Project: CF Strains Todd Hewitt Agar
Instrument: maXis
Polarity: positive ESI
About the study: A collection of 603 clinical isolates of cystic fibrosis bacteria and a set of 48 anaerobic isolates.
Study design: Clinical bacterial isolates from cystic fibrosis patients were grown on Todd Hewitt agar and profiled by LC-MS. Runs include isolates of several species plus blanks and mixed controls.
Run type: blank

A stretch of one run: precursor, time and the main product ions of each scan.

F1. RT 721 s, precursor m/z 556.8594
M/Z | 87.0444 | 158.9639 | 216.9229 | 226.9511 | 261.9675 | 317.9269 | 352.1485 | 536.3624 | 553.3654 | 554.3645
intensity | 47 | 58 | 75 | 100 | 47 | 42 | 43 | 46 | 52 | 54

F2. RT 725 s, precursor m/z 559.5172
M/Z | 158.9605 | 162.0520 | 175.0342 | 216.9214 | 226.9535 | 235.0372 | 256.9154 | 311.8603 | 538.8619 | 559.5200
intensity | 10 | 16 | 20 | 10 | 18 | 10 | 9 | 10 | 12 | 100

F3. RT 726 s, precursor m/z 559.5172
M/Z | 87.0461 | 90.9884 | 135.0048 | 140.9708 | 183.0675 | 204.9896 | 228.1031 | 298.8576 | 515.3201 | 559.5182
intensity | 17 | 21 | 17 | 14 | 16 | 14 | 14 | 15 | 54 | 100

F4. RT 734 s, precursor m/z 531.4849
M/Z | 90.9792 | 135.0000 | 154.0616 | 158.9645 | 161.0151 | 208.9482 | 226.9531 | 238.8979 | 475.3347 | 531.4865
intensity | 9 | 9 | 9 | 12 | 10 | 9 | 34 | 13 | 10 | 100

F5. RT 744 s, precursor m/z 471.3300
M/Z | 90.9771 | 148.9353 | 167.1848 | 176.0752 | 195.2102 | 241.7676 | 400.9949 | 427.2750 | 469.3810 | 471.3317
intensity | 11 | 11 | 15 | 11 | 14 | 11 | 14 | 11 | 15 | 100

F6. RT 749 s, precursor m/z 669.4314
M/Z | 87.0485 | 226.9500 | 272.1474 | 311.0062 | 326.8851 | 362.9222 | 430.9055 | 539.3576 | 667.6197 | 669.4263
intensity | 17 | 100 | 18 | 20 | 19 | 25 | 27 | 22 | 18 | 24

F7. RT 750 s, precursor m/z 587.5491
M/Z | 158.9650 | 216.9207 | 226.9474 | 258.9295 | 312.0458 | 318.9523 | 319.1441 | 459.3294 | 565.8798 | 587.5456
intensity | 14 | 21 | 20 | 13 | 13 | 13 | 14 | 22 | 13 | 100

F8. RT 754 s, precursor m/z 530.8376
M/Z | 90.9777 | 118.9817 | 158.9636 | 176.0653 | 181.9260 | 226.9525 | 250.9622 | 306.8208 | 395.0534 | 475.4458
intensity | 15 | 17 | 36 | 13 | 16 | 100 | 13 | 15 | 14 | 14

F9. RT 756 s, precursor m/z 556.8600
M/Z | 107.9648 | 162.0530 | 177.1131 | 179.1268 | 207.0981 | 216.9263 | 226.9493 | 227.9508 | 237.0123 | 514.9682
intensity | 40 | 38 | 35 | 43 | 48 | 95 | 100 | 45 | 35 | 38

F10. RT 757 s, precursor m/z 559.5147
M/Z | 90.9757 | 158.9662 | 162.0512 | 184.8874 | 216.9269 | 226.9479 | 355.0216 | 557.4307 | 557.6768 | 559.5137
intensity | 20 | 15 | 11 | 11 | 17 | 26 | 11 | 15 | 11 | 100

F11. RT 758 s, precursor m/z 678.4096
M/Z | 176.0746 | 216.9242 | 218.9165 | 230.1456 | 264.9155 | 336.9199 | 423.2601 | 482.5300 | 675.9501 | 678.4126
intensity | 35 | 50 | 44 | 38 | 35 | 37 | 36 | 71 | 40 | 100

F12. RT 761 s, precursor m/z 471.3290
M/Z | 90.9741 | 104.0049 | 132.9836 | 135.0039 | 176.0685 | 177.0682 | 184.8886 | 208.2068 | 235.9270 | 471.3287
intensity | 12 | 11 | 13 | 12 | 12 | 12 | 13 | 12 | 11 | 100

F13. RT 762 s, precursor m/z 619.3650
M/Z | 130.0937 | 176.0640 | 177.0473 | 230.9783 | 399.0314 | 573.3552 | 616.5764 | 617.4233 | 617.5720 | 619.3668
intensity | 12 | 19 | 12 | 14 | 13 | 12 | 16 | 13 | 17 | 100

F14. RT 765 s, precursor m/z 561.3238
M/Z | 113.1358 | 256.2653 | 310.3204 | 330.8371 | 421.8929 | 498.3647 | 515.3055 | 559.3758 | 559.5186 | 561.3255
intensity | 13 | 12 | 12 | 12 | 14 | 11 | 15 | 100 | 38 | 50

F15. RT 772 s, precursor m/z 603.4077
M/Z | 251.0534 | 358.9661 | 457.3169 | 474.3063 | 537.3950 | 538.3964 | 539.3840 | 559.3034 | 601.4138 | 603.4041
intensity | 13 | 11 | 11 | 10 | 100 | 12 | 11 | 10 | 13 | 73

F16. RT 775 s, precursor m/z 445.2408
M/Z | 106.9490 | 140.0683 | 163.1863 | 176.0639 | 244.0634 | 309.0643 | 325.0016 | 341.1891 | 399.2367 | 445.2423
intensity | 11 | 10 | 17 | 12 | 14 | 10 | 10 | 11 | 23 | 100

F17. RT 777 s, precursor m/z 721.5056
M/Z | 131.0385 | 174.0499 | 241.0942 | 342.8693 | 383.1298 | 496.2696 | 537.3940 | 663.4613 | 685.4325 | 686.4384
intensity | 7 | 6 | 6 | 7 | 6 | 7 | 7 | 12 | 100 | 10

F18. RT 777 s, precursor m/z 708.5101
M/Z | 177.1160 | 439.1946 | 495.2652 | 496.2689 | 551.3268 | 552.3253 | 607.3901 | 608.3927 | 663.4528 | 664.4596
intensity | 11 | 14 | 45 | 12 | 100 | 21 | 57 | 33 | 94 | 36

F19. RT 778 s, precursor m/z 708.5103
M/Z | 495.2654 | 496.2707 | 551.3262 | 551.4306 | 552.3322 | 607.3911 | 608.3937 | 663.4503 | 664.4567 | 665.4592
intensity | 81 | 14 | 84 | 7 | 33 | 100 | 33 | 57 | 38 | 11

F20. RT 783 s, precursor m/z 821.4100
M/Z | 139.1100 | 159.0907 | 214.1549 | 337.2018 | 684.3059 | 685.4311 | 686.4371 | 687.4574 | 688.4424 | 786.5318
intensity | 10 | 16 | 10 | 10 | 10 | 100 | 73 | 13 | 10 | 11

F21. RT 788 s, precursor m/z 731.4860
M/Z | 135.0008 | 216.9224 | 226.9503 | 491.8260 | 684.2847 | 685.4225 | 686.4404 | 687.4430 | 688.4441 | 727.9817
intensity | 15 | 12 | 22 | 11 | 11 | 26 | 100 | 53 | 24 | 12

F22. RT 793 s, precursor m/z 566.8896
M/Z | 68.0313 | 90.9750 | 101.9996 | 158.9656 | 200.9511 | 226.9508 | 227.9550 | 282.2790 | 321.8626 | 424.9727
intensity | 12 | 15 | 10 | 75 | 10 | 100 | 19 | 11 | 11 | 10
